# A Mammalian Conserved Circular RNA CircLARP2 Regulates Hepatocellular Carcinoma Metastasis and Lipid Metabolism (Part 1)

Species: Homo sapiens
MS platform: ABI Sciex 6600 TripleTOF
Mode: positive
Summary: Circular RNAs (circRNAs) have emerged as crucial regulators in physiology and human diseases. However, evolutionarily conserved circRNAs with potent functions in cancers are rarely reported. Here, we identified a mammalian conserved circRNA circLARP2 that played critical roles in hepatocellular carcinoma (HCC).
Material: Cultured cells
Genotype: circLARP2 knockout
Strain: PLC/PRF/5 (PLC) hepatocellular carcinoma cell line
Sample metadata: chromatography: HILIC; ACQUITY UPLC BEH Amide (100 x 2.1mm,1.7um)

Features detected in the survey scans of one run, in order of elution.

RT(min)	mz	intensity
12.59	462.2974	5.2e6
12.59	1227.8982	4.5e6
12.59	752.6372	4.1e6
12.59	944.7093	4.0e6
12.59	294.3151	3.8e6
12.59	641.4172	2.8e6
12.59	770.6485	2.6e6
12.59	677.5688	2.5e6
12.59	1010.6894	2.4e6
12.59	308.2942	2.3e6
12.59	810.6822	2.0e6
12.59	590.5854	2.0e6
12.59	654.5801	1.9e6
12.59	632.5967	1.8e6
12.59	693.5418	1.8e6
12.60	603.4612	2.3e7
12.60	640.6229	3.4e6
12.60	1325.8657	3.3e6
12.60	1017.7897	2.8e6
12.60	575.5020	1.7e6
12.62	612.6072	9.7e6
12.62	862.6665	9.7e6
12.62	648.6283	7.3e6
12.62	591.4950	4.8e6
12.62	1702.3015	4.4e6
12.62	812.6140	2.8e6
12.62	393.2265	2.7e6
12.62	1547.2203	2.4e6
12.63	1565.2310	3.6e6
12.63	789.6579	3.1e6
12.63	792.6709	2.3e6
12.65	1543.2488	1.6e7
12.65	1613.3303	4.5e6
12.66	264.2681	9.7e6
12.66	551.5025	6.6e6
12.67	706.5737	7.0e6
12.68	1648.3436	4.0e6
12.68	832.6555	3.9e6
12.68	1587.3097	3.0e6
12.68	1615.3344	2.6e6
12.68	1637.8501	2.2e6
12.68	203.5420	1.6e6
12.69	795.6724	1.5e7
12.71	604.6012	2.4e7
12.71	928.7072	2.4e7
12.71	1655.3386	9.0e6
12.71	851.6351	8.4e6
12.71	1639.3474	3.6e6
12.71	552.5061	3.2e6
12.71	226.1196	3.0e6
12.71	217.8407	2.8e6
12.71	761.6226	2.2e6
12.72	1569.2644	5.3e6
12.72	586.5912	3.7e6
12.72	1632.3279	3.3e6
12.72	968.7008	2.1e6
12.72	586.5399	1.6e6
12.75	1629.3218	1.2e7
12.76	1574.3309	1.4e7
12.76	733.5915	1.1e7
12.76	783.6074	9.4e6
12.76	615.5692	8.6e6
12.76	341.3046	5.3e6
12.76	364.2603	3.5e6
12.76	1136.8004	3.0e6
12.76	826.6257	2.9e6
12.76	650.6433	2.6e6
12.76	1633.3034	2.2e6
12.78	769.6569	7.0e6
12.78	591.5698	5.4e6
12.78	591.4944	2.7e6
12.78	854.6012	2.2e6
12.78	1658.3069	2.2e6
12.79	313.2730	2.0e7
12.79	1603.3060	8.8e6
12.79	918.6918	6.4e6
12.79	393.3356	4.0e6
12.79	629.5491	2.6e6
12.79	778.5699	2.2e6
12.79	641.5852	2.2e6
12.79	1596.2927	1.8e6
12.80	612.5550	1.9e7
12.80	892.6763	1.7e7
12.80	782.6042	1.3e7
12.80	825.6183	5.9e6
12.80	662.5706	5.2e6
12.80	667.5263	3.0e6
12.81	838.6279	2.5e7
12.81	718.5719	5.7e6
12.81	633.4839	5.6e6
12.81	750.5761	3.7e6
12.81	733.5560	3.5e6
12.81	611.5598	3.0e6
12.81	1110.7847	2.2e6
12.83	851.6745	5.9e6
12.83	822.6321	3.0e6
12.83	1212.0327	2.3e6
12.84	820.6565	9.7e6
12.84	1238.0468	3.7e6
12.84	621.5448	3.4e6
12.84	651.5536	2.9e6
12.84	575.5008	2.9e6
12.84	846.6233	2.6e6
12.84	367.3202	2.2e6
12.86	1163.8119	3.7e6
12.86	1264.0640	3.1e6
12.86	1185.7944	2.8e6
12.86	251.2001	2.4e6
12.86	848.6143	1.6e6
12.87	864.6430	2.2e7
12.87	659.5003	7.7e6
12.87	994.7146	3.9e6
12.87	666.6016	3.3e6
12.87	763.5974	1.7e6
12.88	744.5881	1.1e7
12.88	890.6593	1.1e7
12.88	821.6598	4.4e6
12.88	768.5869	3.3e6
12.88	861.6820	3.2e6
12.88	764.6416	2.3e6
12.88	1148.8010	2.0e6
12.90	776.5982	4.0e6
12.90	784.6166	3.1e6
12.90	1456.2028	3.0e6
12.90	617.5857	2.6e6
12.91	827.6685	9.5e6
12.91	812.6519	9.3e6
12.91	758.6030	8.9e6
12.91	1627.3659	5.5e6
12.91	552.5704	3.6e6
12.91	833.1588	3.1e6
12.91	900.6829	3.0e6
12.91	880.6182	2.6e6
12.91	582.5809	1.9e6
12.91	734.5658	1.7e6
12.92	851.6348	1.1e7
12.92	732.5524	5.4e6
12.92	796.6182	4.0e6
12.92	782.5652	3.3e6
12.92	808.5807	1.9e6
12.92	771.6384	1.9e6
12.92	769.5901	1.7e6
12.94	1122.7856	9.2e6
12.94	618.6169	4.4e6
12.94	848.6511	3.7e6
12.94	903.6518	3.3e6
12.94	1104.7755	3.0e6
12.94	790.6586	3.0e6
12.94	720.5879	2.8e6
12.94	897.6364	2.1e6
12.94	766.5713	2.0e6
12.94	1242.5021	1.9e6
12.98	1144.7674	4.5e6
12.98	896.6488	3.7e6
12.98	810.5948	1.6e6
12.98	811.6392	1.6e6
12.99	874.6669	2.2e7
12.99	996.7303	6.1e6
12.99	669.5419	5.1e6
12.99	864.6836	5.0e6
12.99	804.6455	4.0e6
12.99	677.5435	2.4e6
12.99	806.6043	1.8e6
12.99	748.5821	1.8e6
12.99	656.5951	1.7e6
13.02	634.6122	7.8e6
13.02	796.5807	2.4e6
13.02	674.6041	1.6e6
13.03	620.5965	2.1e7
13.03	974.7485	8.1e6
13.03	650.6431	7.2e6
13.03	584.5756	6.1e6
13.03	1496.9556	3.0e6
13.03	601.5161	2.7e6
13.03	658.5522	2.3e6
13.03	664.5865	1.9e6
13.03	1387.8792	1.9e6
13.03	655.5649	1.7e6
13.04	616.5628	1.5e7
13.04	775.6022	1.2e7
13.04	824.6517	5.8e6
13.04	558.5600	4.9e6
13.04	895.6965	4.3e6
13.04	677.5714	2.7e6
13.04	629.5493	2.5e6
13.04	805.6495	2.4e6
13.04	608.5965	2.1e6
13.04	1236.1528	2.1e6
13.06	594.5810	1.5e7
13.06	848.6361	1.1e7
13.06	758.5676	3.1e6
13.06	970.7143	3.0e6
13.06	709.6114	2.5e6
13.06	1365.8944	2.1e6
13.07	1642.3369	1.0e7
13.07	855.7382	8.0e6
13.07	236.2368	4.2e6
13.07	1426.2361	2.8e6
13.07	894.6343	1.6e6
13.08	774.5989	2.5e7
